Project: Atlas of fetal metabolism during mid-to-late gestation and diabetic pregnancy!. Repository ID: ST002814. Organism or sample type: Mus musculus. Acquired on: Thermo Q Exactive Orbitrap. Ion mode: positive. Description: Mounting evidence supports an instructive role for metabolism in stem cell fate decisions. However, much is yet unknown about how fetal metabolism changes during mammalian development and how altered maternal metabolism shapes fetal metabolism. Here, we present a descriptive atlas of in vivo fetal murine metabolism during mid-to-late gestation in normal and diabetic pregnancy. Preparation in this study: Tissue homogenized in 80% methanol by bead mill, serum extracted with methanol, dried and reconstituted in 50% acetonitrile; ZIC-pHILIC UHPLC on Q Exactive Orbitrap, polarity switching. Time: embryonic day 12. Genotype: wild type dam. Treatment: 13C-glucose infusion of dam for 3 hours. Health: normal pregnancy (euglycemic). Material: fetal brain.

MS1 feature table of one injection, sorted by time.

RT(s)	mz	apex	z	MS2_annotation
88	832.583	1.3e6	1
88	84.509	1.3e6	-
88	754.536	9.8e5	1
88	750.540	9.3e5	1
88	764.520	9.2e5	1
88	294.860	8.6e5	3
88	441.787	8.5e5	2
88	389.253	8.4e5	3
88	724.526	8.0e5	1
88	742.636	7.7e5	-
88	680.479	7.7e5	1
88	256.850	7.5e5	-
88	830.568	7.4e5	1
88	728.521	7.4e5	1
88	81.506	7.0e5	-
88	740.521	6.9e5	1
88	351.242	6.8e5	3
88	748.525	6.0e5	1
88	752.556	5.5e5	1
88	804.552	5.2e5	1
88	86.951	5.2e5	-
88	744.589	4.7e5	-
88	774.540	4.5e5	1
88	359.315	4.4e5	-
88	84.396	4.2e5	-
88	391.284	4.1e5	-
88	792.551	3.9e5	1
88	766.602	3.9e5	1
88	583.377	3.8e5	-
88	91.286	3.8e5	-
88	621.309	3.7e5	-
88	81.170	3.4e5	-
88	87.175	3.3e5	-
88	419.315	3.1e5	-
88	526.360	3.0e5	-
88	89.842	2.7e5	-
88	778.536	2.7e5	-
88	790.617	2.6e5	-
88	384.581	2.5e5	-
88	87.063	2.5e5	-
88	467.278	2.4e5	-
88	862.630	2.3e5	-
91	732.552	2.6e7	1
91	760.583	2.4e7	1	PC 34:1, C42H82NO8P [M+H]+
91	758.568	1.8e7	1
91	502.315	7.0e6	1	C29H44NO6+
91	786.599	6.4e6	1	PC 36:2, C44H84NO8P [M+H]+
91	730.537	6.3e6	1
91	706.536	5.3e6	1	PC 30:0, C38H76NO8P [M+H]+
91	704.521	4.2e6	1
91	282.149	2.6e6	-
91	310.310	2.3e6	1
91	282.401	2.1e6	-
91	384.771	1.2e6	2
91	485.289	1.0e6	1
91	300.198	9.5e5	2
91	84.285	9.4e5	-
91	338.341	8.8e5	1
91	746.567	6.3e5	1
91	718.537	6.2e5	1
91	84.620	5.9e5	-
91	744.552	5.5e5	1
91	794.604	5.3e5	1
91	718.573	5.2e5	-
91	312.325	4.4e5	-
91	271.226	4.3e5	-
91	325.321	3.7e5	-
91	714.604	3.4e5	-
91	87.399	3.2e5	-
91	778.573	3.1e5	-
91	794.566	3.1e5	-
91	434.779	3.0e5	-
91	482.404	2.9e5	-
91	468.388	2.5e5	-
91	488.357	2.3e5	-
91	720.550	2.2e5	-
94	265.252	2.6e6	1
94	591.581	2.2e6	1
94	563.504	1.4e6	-
94	466.175	1.1e6	1
94	282.244	9.0e5	1
94	678.505	8.9e5	1
94	619.612	8.9e5	1
94	468.190	8.9e5	-
94	746.604	7.9e5	1
94	593.597	7.6e5	-
94	282.309	7.5e5	-
94	450.378	7.2e5	1
94	299.258	7.1e5	-
94	738.573	6.9e5	1
94	283.159	6.1e5	-
94	293.190	5.9e5	2
94	243.684	5.9e5	-
94	283.412	5.4e5	-
94	594.600	4.8e5	-
94	323.305	4.7e5	-
94	394.352	4.2e5	-
94	710.547	4.0e5	-
94	740.581	3.8e5	1
94	212.200	3.5e5	-
94	916.559	3.3e5	-
94	438.378	3.2e5	-
94	380.336	3.1e5	-
94	702.506	3.0e5	1
94	297.242	2.7e5	-
94	772.583	2.6e5	-
94	364.341	2.6e5	-
94	78.503	2.4e5	-
94	290.523	2.4e5	-
94	563.738	2.3e5	-
97	282.278	4.7e8	1
97	563.550	2.3e8	1	C36H71N2O2+
97	280.263	1.3e8	1
97	561.534	5.0e7	1
97	299.305	2.6e7	1	C18H39N2O+
97	297.289	1.6e7	1
97	284.294	1.3e7	1
97	298.273	6.9e6	1
97	263.236	4.4e6	1	C18H31O+
97	559.519	3.6e6	1
97	404.219	2.2e6	1
97	390.320	7.8e5	1
97	247.242	7.3e5	-
97	245.226	6.6e5	-
97	703.574	5.8e5	1
97	198.185	4.9e5	-
97	184.169	4.9e5	-
97	140.886	4.8e5	-
97	451.164	4.7e5	-
97	72.044	4.3e5	-
97	71.085	4.3e5	-
97	327.336	4.1e5	-
97	350.326	3.8e5	-
97	279.159	3.6e5	-
97	377.345	3.6e5	-
97	358.367	3.3e5	-
97	288.253	3.2e5	-
97	579.544	3.2e5	-
97	226.216	3.0e5	-
97	302.245	3.0e5	-
97	400.305	2.9e5	-
97	70.065	2.5e5	-
97	564.407	2.5e5	-
97	568.583	2.3e5	-
97	422.347	2.3e5	-
99	537.534	2.7e7	1	C34H69N2O2+
99	256.263	2.4e7	1
99	404.206	2.2e7	1	C22H30NO6+
99	296.258	7.7e6	1
99	278.247	6.2e6	1
99	387.179	5.9e6	1
99	535.519	2.8e6	1
99	228.232	2.2e6	1
99	282.328	2.0e6	1
99	509.503	1.7e6	1
99	387.192	1.7e6	1
99	420.201	1.7e6	1
99	282.158	1.4e6	-
99	283.117	1.2e6	1
99	511.519	1.1e6	1
99	70.569	8.4e5	-
99	563.687	6.9e5	2
99	280.386	6.8e5	-
99	282.214	6.8e5	-
99	789.616	6.1e5	-
99	273.290	5.6e5	-
99	668.464	5.4e5	-
99	280.312	5.3e5	-
99	283.407	5.1e5	-
99	267.122	3.9e5	-
99	564.909	3.9e5	-
99	742.535	3.9e5	-
99	341.316	3.8e5	-
99	83.085	3.5e5	-
99	295.274	3.5e5	-
99	589.566	3.3e5	-
99	362.758	3.2e5	-
99	563.635	2.9e5	-
99	373.294	2.9e5	-
99	286.237	2.8e5	-
99	418.185	2.7e5	-
99	444.331	2.5e5	-
99	196.169	2.4e5	-
102	316.320	4.8e6	1	C19H42NO2+
102	316.284	4.1e6	1
102	282.153	3.6e6	1
102	294.242	3.1e6	1
102	314.268	2.7e6	1
102	419.169	2.7e6	1	C22H27O8+
102	312.252	2.0e6	1
102	243.182	2.0e6	-
102	310.237	2.0e6	1
102	436.195	1.7e6	1
102	524.370	1.4e6	1
102	282.409	1.2e6	-
102	292.226	1.2e6	1
102	563.193	1.1e6	1
102	280.138	1.0e6	-
102	200.201	9.9e5	-
102	403.174	9.7e5	1
